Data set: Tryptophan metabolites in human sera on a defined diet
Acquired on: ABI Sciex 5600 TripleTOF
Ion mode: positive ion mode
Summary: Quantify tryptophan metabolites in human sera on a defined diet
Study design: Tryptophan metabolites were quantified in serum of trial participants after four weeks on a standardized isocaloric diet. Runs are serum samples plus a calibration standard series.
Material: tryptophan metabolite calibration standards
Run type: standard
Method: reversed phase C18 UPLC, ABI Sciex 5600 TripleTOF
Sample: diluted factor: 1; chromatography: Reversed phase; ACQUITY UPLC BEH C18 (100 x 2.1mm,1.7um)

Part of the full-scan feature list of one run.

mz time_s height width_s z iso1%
96.669 559 7.3e1 32 - -
149.923 559 6.9e1 16 - -
160.116 559 5.7e1 34 - -
199.120 561 1.7e2 21 - -
267.157 561 5.0e1 18 - -
241.281 566 1.4e2 28 - -
218.132 566 1.3e2 11 - -
153.071 566 1.2e2 39 - -
355.155 566 1.0e2 11 - -
141.083 566 1.0e2 39 - -
170.114 566 1.0e2 18 - -
251.193 566 9.6e1 23 - -
215.997 566 8.8e1 18 - -
383.343 566 8.6e1 34 - -
247.922 566 8.1e1 28 - -
249.140 566 7.7e1 28 - -
233.107 566 7.2e1 14 - -
207.971 566 5.7e1 23 - -
239.265 566 5.6e1 18 - -
235.161 568 2.3e2 16 - -
236.197 568 2.2e2 30 - -
139.125 568 2.2e2 21 - -
234.119 568 1.9e2 21 - -
218.893 568 1.8e2 28 - -
203.076 568 1.8e2 69 - -
157.102 568 1.7e2 25 - -
226.985 568 1.6e2 16 - -
101.950 568 1.6e2 18 - -
84.050 568 1.6e2 30 - -
132.975 568 1.5e2 30 - -
193.107 568 1.4e2 28 - -
104.967 568 1.3e2 25 - -
229.170 568 1.3e2 14 - -
165.082 568 1.3e2 18 - -
116.938 568 1.3e2 32 - -
110.020 568 1.1e2 30 - -
100.084 568 1.1e2 23 - -
195.124 568 1.0e2 25 - -
223.933 568 9.9e1 23 - -
158.097 568 9.8e1 21 - -
224.096 568 9.3e1 23 - -
133.042 568 9.0e1 21 - -
120.093 568 8.8e1 21 - -
105.080 568 8.8e1 16 - -
178.141 568 8.3e1 30 - -
135.093 568 8.2e1 14 - -
170.137 568 8.1e1 25 - -
290.896 568 8.0e1 14 - -
257.166 568 7.8e1 23 - -
156.117 568 6.8e1 21 - -
144.973 568 6.6e1 37 - -
88.083 568 5.5e1 21 - -
176.992 570 9.3e1 23 - -
209.965 573 1.4e2 18 - -
156.907 573 1.3e2 11 - -
163.957 573 8.5e1 23 - -
260.916 573 8.3e1 14 - -
175.130 573 6.4e1 21 - -
141.107 575 6.9e1 16 - -
135.130 575 6.6e1 25 - -
243.153 575 6.3e1 18 - -
166.106 575 5.9e1 18 - -
77.947 575 4.7e1 18 - -
82.020 575 4.7e1 23 - -
52.008 575 4.1e1 46 - -
97.963 577 2.4e2 23 - -
253.139 577 2.2e2 9 - -
157.099 577 1.7e2 14 - -
195.100 577 1.1e2 30 - -
123.128 577 1.1e2 9 - -
201.098 577 8.4e1 41 - -
113.070 577 7.4e1 9 - -
139.978 577 5.8e1 12 - -
85.001 580 1.4e2 46 - -
131.981 582 2.4e2 28 - -
217.885 582 2.4e2 41 - -
118.948 582 2.2e2 14 - -
100.940 582 2.0e2 16 - -
64.003 582 2.0e2 16 - -
125.997 582 1.7e2 16 - -
167.125 582 1.7e2 12 - -
191.956 582 1.7e2 16 - -
174.094 582 1.6e2 16 - -
127.971 582 1.5e2 23 - -
144.081 582 1.5e2 23 - -
95.093 582 1.4e2 16 - -
218.133 582 1.2e2 18 - -
132.016 582 1.2e2 34 - -
187.947 582 1.1e2 9 - -
274.122 582 1.0e2 25 - -
98.068 582 1.0e2 21 - -
86.103 582 9.4e1 23 - -
83.056 582 9.2e1 25 - -
225.940 582 9.1e1 14 - -
118.972 582 8.8e1 30 - -
107.058 582 8.4e1 12 - -
96.053 582 8.0e1 28 - -
95.961 582 5.9e1 11 - -
186.005 591 1.2e2 41 - -
155.099 591 8.9e1 25 - -
